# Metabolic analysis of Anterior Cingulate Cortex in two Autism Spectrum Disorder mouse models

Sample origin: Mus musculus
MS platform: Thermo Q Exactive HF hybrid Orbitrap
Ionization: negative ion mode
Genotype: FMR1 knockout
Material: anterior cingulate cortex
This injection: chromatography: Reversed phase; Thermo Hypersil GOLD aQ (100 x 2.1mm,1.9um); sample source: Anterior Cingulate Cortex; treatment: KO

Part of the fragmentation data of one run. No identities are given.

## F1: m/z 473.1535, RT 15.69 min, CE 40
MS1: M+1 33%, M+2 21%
139.9768,7
149.1406,7
151.0641,6
228.9300,29
270.9240,8
302.2968,7
312.2995,7
423.1159,21
441.1251,10
455.1405,14
473.1522,100

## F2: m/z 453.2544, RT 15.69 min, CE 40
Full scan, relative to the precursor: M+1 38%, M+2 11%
59.0139,96
302.3009,100
411.7170,48

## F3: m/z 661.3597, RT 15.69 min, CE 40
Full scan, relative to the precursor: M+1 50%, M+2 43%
69.9778,22
236.2126,24
302.2885,100
405.3371,22
632.5698,22
648.7096,26

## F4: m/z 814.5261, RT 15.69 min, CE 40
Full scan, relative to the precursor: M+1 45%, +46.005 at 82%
202.9957,20
302.2886,100
352.0639,19
614.2266,23
761.7046,24
814.5235,39

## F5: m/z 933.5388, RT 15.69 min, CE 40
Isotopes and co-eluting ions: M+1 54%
74.9214,57
78.9591,87
80.8799,54
241.0140,59
283.2629,100
410.7123,57
865.0262,76

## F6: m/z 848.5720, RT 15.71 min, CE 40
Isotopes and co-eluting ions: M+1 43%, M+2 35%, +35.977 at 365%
60.0840,23
78.9592,28
193.1050,26
255.2341,74
293.2954,28
302.2661,41
302.3033,100
489.4572,30
516.9786,26

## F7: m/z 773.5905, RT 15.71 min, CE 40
172.9805,45
248.0621,39
281.2486,100
292.1284,39
302.2789,79
302.3138,49
495.9835,43

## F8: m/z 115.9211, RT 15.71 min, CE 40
99.9261,40
100.9263,1
115.9210,100

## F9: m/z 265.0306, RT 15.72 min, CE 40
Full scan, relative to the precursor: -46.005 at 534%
59.0142,17
96.9604,16
131.0145,17
133.0096,100
159.0792,9
163.9380,9
221.0233,28
265.0291,24

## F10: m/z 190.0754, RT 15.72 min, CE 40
58.9945,100
104.8566,59
144.8664,75
167.9067,66

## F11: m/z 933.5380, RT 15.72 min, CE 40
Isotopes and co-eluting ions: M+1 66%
78.9587,57
149.1314,55
232.0862,48
341.0653,54
717.9263,67
825.4655,63
933.5344,100

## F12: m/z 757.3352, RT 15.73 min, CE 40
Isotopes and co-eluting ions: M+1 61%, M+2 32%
115.9210,100
130.9443,31
232.7948,9
302.3048,37
335.7373,9
388.4169,9
686.3391,11

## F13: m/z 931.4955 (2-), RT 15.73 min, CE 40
154.0499,5
290.0891,22
724.3443,5
798.0908,6
931.5030,100
940.4584,6
1572.8947,9

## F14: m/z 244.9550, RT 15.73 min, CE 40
59.9363,4
60.0894,5
142.9251,100
143.9247,6
244.9555,36

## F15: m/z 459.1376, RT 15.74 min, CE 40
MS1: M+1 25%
53.0507,11
67.0600,12
179.9699,11
214.9140,27
306.0077,12
441.1251,14
459.1368,100

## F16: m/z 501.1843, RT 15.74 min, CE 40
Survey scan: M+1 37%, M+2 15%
124.9750,37
484.9175,36
501.1808,100

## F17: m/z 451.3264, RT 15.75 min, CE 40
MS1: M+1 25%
120.9302,9
250.2317,9
302.2665,13
302.3071,30
323.1656,9
330.2325,10
337.1863,21
405.7650,11
451.3262,100

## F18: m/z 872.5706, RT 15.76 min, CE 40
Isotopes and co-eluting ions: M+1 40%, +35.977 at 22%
78.9592,81
80.9721,45
165.1572,36
255.2340,54
335.2233,43
798.5277,100

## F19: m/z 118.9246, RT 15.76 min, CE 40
57.9183,1
99.9259,2
101.9243,3
118.9246,100

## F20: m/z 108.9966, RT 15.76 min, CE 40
60.9751,5
76.9703,100
90.9859,8
94.9808,23
108.9966,29

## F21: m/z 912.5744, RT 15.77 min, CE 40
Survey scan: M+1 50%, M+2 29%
78.9592,34
123.8799,21
198.8229,19
302.2923,100
303.2330,86
327.2343,24
566.8050,22
667.2126,27
838.5294,58
881.3780,21

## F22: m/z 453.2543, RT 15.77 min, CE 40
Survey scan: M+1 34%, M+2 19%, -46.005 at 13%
59.0140,41
141.9604,23
275.8078,28
302.2995,100
358.2661,23
419.3342,22

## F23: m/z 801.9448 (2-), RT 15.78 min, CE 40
120.9160,22
124.5478,22
152.9969,31
192.5833,23
220.9513,24
234.4544,24
302.2865,55
914.7440,26
1544.8732,72
1545.8649,100
1589.3347,29

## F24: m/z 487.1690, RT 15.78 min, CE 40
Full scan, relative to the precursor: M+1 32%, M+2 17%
172.9731,13
242.9458,13
284.9394,16
423.1170,12
439.1091,9
455.1439,16
487.1685,100

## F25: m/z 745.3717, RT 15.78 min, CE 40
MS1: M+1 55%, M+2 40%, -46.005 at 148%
67.8845,15
78.9594,16
103.9906,16
152.9964,23
281.2502,49
302.3049,21
501.0941,57
532.5142,17
652.9479,16
675.3253,20
685.3483,100

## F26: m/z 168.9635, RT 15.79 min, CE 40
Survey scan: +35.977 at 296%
69.9725,11
80.9752,12
154.9477,85
168.9636,100

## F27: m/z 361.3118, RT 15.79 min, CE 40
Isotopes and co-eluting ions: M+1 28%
81.4240,10
361.3132,100

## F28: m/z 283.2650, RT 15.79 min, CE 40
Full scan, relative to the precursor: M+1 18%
153.9093,1
283.2650,100

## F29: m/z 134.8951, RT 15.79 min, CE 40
99.9261,6
120.9775,1
134.8951,100

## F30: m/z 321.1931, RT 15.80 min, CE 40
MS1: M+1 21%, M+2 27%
75.9443,4
76.9704,35
94.9809,6
150.9885,13
287.1500,6
302.2794,14
303.1823,46
305.1603,5
321.1930,100
